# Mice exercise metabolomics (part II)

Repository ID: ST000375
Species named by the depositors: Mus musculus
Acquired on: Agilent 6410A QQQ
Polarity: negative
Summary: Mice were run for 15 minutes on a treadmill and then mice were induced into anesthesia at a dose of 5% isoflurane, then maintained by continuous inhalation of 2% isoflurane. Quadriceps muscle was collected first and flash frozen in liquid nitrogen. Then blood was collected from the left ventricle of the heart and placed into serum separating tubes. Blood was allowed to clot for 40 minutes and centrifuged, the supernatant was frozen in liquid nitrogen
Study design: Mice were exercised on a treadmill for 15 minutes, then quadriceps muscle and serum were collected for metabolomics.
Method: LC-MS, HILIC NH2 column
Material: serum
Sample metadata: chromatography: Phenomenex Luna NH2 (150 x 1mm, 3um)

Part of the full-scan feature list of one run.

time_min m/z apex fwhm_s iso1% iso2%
12.91 176.986 1.2e3 16 - -
12.91 488.282 8.3e2 50 - -
12.91 270.939 7.1e2 12 - -
12.93 256.238 1.2e3 28 - -
12.93 115.077 1.1e3 25 - -
12.93 288.070 1.1e3 21 - -
12.93 388.133 8.2e2 33 - -
12.96 136.938 1.7e3 135 - -
12.96 209.067 9.0e2 46 - -
12.98 263.057 9.9e2 40 - -
13.01 250.986 1.4e3 6 - -
13.03 327.018 1.3e3 10 - -
13.05 208.072 1.3e3 61 - -
13.06 176.048 1.7e3 99 - -
13.06 364.890 1.2e3 41 - -
13.06 263.054 9.8e2 20 - -
13.08 417.074 1.3e3 25 - -
13.08 292.892 9.6e2 21 - -
13.08 341.039 9.0e2 14 - -
13.08 225.081 7.2e2 9 - -
13.10 193.056 1.5e3 18 - -
13.10 212.932 7.8e2 13 - -
13.11 214.913 9.1e2 9 - -
13.11 121.031 8.2e2 45 - -
13.11 177.037 7.1e2 6 - -
13.13 250.982 1.6e3 7 - -
13.13 195.034 1.4e3 40 - -
13.13 256.237 1.1e3 12 - -
13.13 136.890 8.6e2 4 - -
13.15 169.836 1.0e3 52 - -
13.16 227.202 7.2e2 23 - -
13.21 461.273 8.6e2 25 - -
13.23 201.805 1.1e3 43 - -
13.23 488.285 8.0e2 10 - -
13.25 164.838 1.3e3 25 - -
13.25 199.173 8.6e2 55 - -
13.26 221.847 1.1e3 12 - -
13.26 330.085 8.4e2 9 - -
13.30 132.870 1.8e3 73 - -
13.30 161.845 1.6e3 7 - -
13.30 256.239 1.2e3 99 - -
13.30 327.021 1.1e3 17 - -
13.31 209.068 8.8e2 5 - -
13.35 417.072 1.0e3 24 - -
13.35 196.903 1.0e3 32 - -
13.35 155.866 7.0e2 13 - -
13.35 272.889 6.9e2 9 - -
13.36 449.289 7.2e2 19 - -
13.38 134.867 1.8e3 26 - -
13.38 366.886 1.3e3 33 - -
13.38 299.818 1.0e3 7 - -
13.38 326.028 9.7e2 9 - -
13.38 289.910 8.1e2 49 - -
13.40 310.903 1.4e3 49 - -
13.40 193.054 1.2e3 7 - -
13.41 155.949 7.0e2 26 - -
13.41 167.838 7.0e2 42 - -
13.43 221.844 1.1e3 20 - -
13.43 129.093 9.7e2 12 - -
13.43 314.911 6.9e2 16 - -
13.45 327.019 1.2e3 21 - -
13.45 299.821 1.2e3 52 - -
13.46 255.828 1.7e3 9 - -
13.48 177.041 1.1e3 8 - -
13.50 193.057 1.1e3 20 - -
13.50 366.891 1.0e3 13 - -
13.50 488.288 8.2e2 15 - -
13.50 637.348 7.4e2 4 - -
13.51 163.840 1.0e3 92 - -
13.51 326.027 1.0e3 9 - -
13.51 513.297 7.8e2 42 - -
13.51 1031.979 7.4e2 25 - -
13.53 208.076 8.0e2 8 - -
13.55 310.907 1.2e3 13 - -
13.55 311.911 7.5e2 38 - -
13.56 806.989 1.0e3 116 - -
13.58 227.208 7.3e2 12 - -
13.60 194.907 1.9e3 6 - -
13.60 168.838 1.5e3 101 - -
13.61 115.079 1.4e3 153 - -
13.61 212.931 1.0e3 24 - -
13.61 136.892 7.0e2 8 - -
13.63 132.996 7.6e2 12 - -
13.65 289.909 1.0e3 6 - -
13.65 227.203 9.0e2 25 - -
13.65 259.816 8.0e2 31 - -
13.66 257.820 1.9e3 10 - -
13.66 250.984 1.5e3 26 - -
13.68 173.960 1.2e3 76 - -
13.70 132.869 1.6e3 23 - -
13.70 285.103 1.4e3 39 - -
13.70 341.033 9.2e2 28 - -
13.70 211.935 8.1e2 19 - -
13.70 195.905 7.3e2 40 - -
13.70 444.241 7.2e2 30 - -
13.71 449.291 9.5e2 19 - -
13.73 290.910 1.3e3 108 - -
13.73 136.887 8.6e2 8 - -
13.73 177.039 7.1e2 10 - -
13.75 270.896 8.4e2 12 - -
13.78 211.933 1.2e3 64 - -
13.78 268.903 1.0e3 10 - -
13.80 299.825 1.4e3 10 - -
13.80 289.913 9.6e2 20 - -
13.80 417.076 9.5e2 9 - -
13.80 198.959 8.5e2 8 - -
13.81 132.871 1.4e3 34 - -
13.83 126.907 7.2e2 40 - -
13.85 136.939 1.4e3 32 - -
13.85 121.034 7.0e2 21 - -
13.86 214.915 1.4e3 23 - -
13.86 333.803 8.4e2 29 - -
13.86 329.098 7.1e2 4 - -
13.88 299.821 1.4e3 25 - -
13.88 195.037 1.2e3 42 - -
13.88 221.843 1.0e3 10 - -
13.90 330.924 1.3e3 64 - -
13.91 161.846 1.9e3 9 - -
13.91 164.839 1.2e3 27 - -
13.91 417.075 1.1e3 77 - -
13.91 270.939 8.1e2 20 - -
13.95 635.358 1.3e3 155 - -
13.95 270.901 8.2e2 15 - -
13.95 180.992 7.1e2 34 - -
13.96 299.824 1.9e3 7 - -
13.96 488.285 8.7e2 26 - -
13.98 341.034 7.1e2 13 - -
14.00 171.140 1.4e3 104 - -
14.00 208.071 1.1e3 12 - -
14.00 581.368 9.3e2 32 - -
14.00 637.352 7.5e2 32 - -
14.00 447.277 7.2e2 23 - -
14.05 263.057 8.0e2 20 - -
14.06 336.901 1.8e3 61 - -
14.06 164.839 1.2e3 11 - -
14.08 201.809 7.5e2 15 - -
14.10 214.918 1.4e3 99 - -
14.10 274.054 1.0e3 24 - -
14.11 134.868 1.8e3 91 - -
14.11 365.891 7.6e2 63 - -
14.13 311.910 7.0e2 34 - -
14.15 221.845 1.0e3 25 - -
14.15 257.928 8.7e2 61 - -
14.15 136.892 7.7e2 25 - -
14.16 339.035 1.5e3 7 - -
14.16 517.278 7.4e2 14 - -
14.16 460.238 7.0e2 10 - -
14.18 159.846 1.9e3 9 - -
14.18 233.045 7.7e2 7 - -
14.21 177.042 7.0e2 14 - -
14.23 176.046 1.6e3 11 - -
14.23 290.904 9.4e2 9 - -
14.23 171.139 9.4e2 12 - -
14.23 515.280 8.0e2 12 - -
14.25 366.889 1.4e3 62 - -
14.26 221.846 1.2e3 22 - -
14.26 141.020 9.1e2 45 - -
14.26 333.802 8.3e2 23 - -
14.28 173.960 1.4e3 29 - -
14.28 121.031 1.0e3 16 - -
14.28 396.864 7.4e2 16 - -
14.30 250.981 1.4e3 6 - -
14.30 461.275 1.1e3 50 - -
14.31 581.369 8.7e2 49 - -
14.33 174.836 1.1e3 22 - -
14.33 211.933 9.9e2 9 - -
14.33 581.373 8.1e2 27 - -
14.35 503.277 1.6e3 112 - -
14.35 198.957 8.3e2 17 - -
14.35 311.912 8.0e2 36 - -
14.38 132.871 1.6e3 57 - -
14.38 270.897 8.1e2 15 - -
14.38 177.047 7.8e2 7 - -
14.38 505.278 7.6e2 88 - -
14.40 501.267 1.0e3 137 - -
14.40 314.909 8.3e2 67 - -
14.41 285.104 1.3e3 9 - -
14.41 880.023 9.2e2 35 - -
14.41 227.208 8.5e2 8 - -
14.41 163.843 8.3e2 46 - -
14.45 285.098 1.3e3 18 - -
14.45 195.037 8.1e2 13 - -
14.45 121.032 7.1e2 18 - -
14.46 637.349 8.2e2 5 - -
14.48 198.959 7.7e2 16 - -
14.50 261.057 1.4e3 15 - -
14.51 330.926 1.0e3 9 - -
14.53 339.039 1.4e3 11 26 -
14.53 519.271 9.6e2 14 - -
14.53 155.949 7.3e2 62 - -
14.55 177.038 8.3e2 15 - -
14.56 250.985 1.2e3 16 - -
14.60 214.918 1.4e3 8 - -
14.61 261.062 1.3e3 15 - -
14.61 168.840 1.2e3 17 - -
14.61 259.821 8.7e2 21 - -
14.61 345.092 7.9e2 32 - -
14.61 259.927 7.9e2 7 - -
14.61 477.272 7.1e2 29 - -
14.63 136.894 7.9e2 29 - -
